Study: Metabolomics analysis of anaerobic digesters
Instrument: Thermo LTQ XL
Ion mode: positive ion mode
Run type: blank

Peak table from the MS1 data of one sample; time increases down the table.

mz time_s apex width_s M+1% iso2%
333.299 136 4.9e3 10 - -
59.060 137 3.3e5 13 - -
60.044 137 3.1e5 4 - -
326.067 137 1.2e4 38 - -
136.939 137 6.0e3 31 - -
112.050 137 5.4e3 48 - -
397.294 139 1.2e4 24 - -
100.112 141 5.9e3 10 - -
375.250 141 4.6e3 49 - -
83.060 143 1.9e4 32 - -
325.072 144 1.2e4 15 - -
165.113 144 9.3e3 15 - -
81.987 145 4.3e4 35 - -
79.029 145 6.9e3 8 - -
88.075 146 3.6e5 4 2 -
105.042 146 1.6e4 25 - -
81.044 149 6.2e3 7 - -
713.067 150 6.7e3 40 - -
391.224 150 5.3e3 16 - -
286.128 150 5.1e3 13 - -
286.122 153 9.8e3 12 - -
79.991 153 8.7e3 9 - -
88.076 153 5.7e3 9 - -
165.109 154 5.6e3 9 - -
88.075 154 3.6e5 5 - -
164.110 154 1.6e5 7 - -
124.087 154 5.5e3 7 - -
463.302 154 4.6e3 6 - -
60.044 155 3.4e5 9 - -
59.060 155 3.3e5 8 - -
244.190 155 9.0e3 34 - -
377.326 155 5.7e3 39 - -
100.112 155 5.2e3 18 - -
289.112 156 4.8e3 35 - -
123.092 157 1.2e4 8 - -
609.175 157 7.1e3 27 - -
89.070 157 4.7e3 10 - -
59.060 158 2.9e5 4 - -
88.075 160 3.5e5 8 - -
399.999 160 5.9e3 34 - -
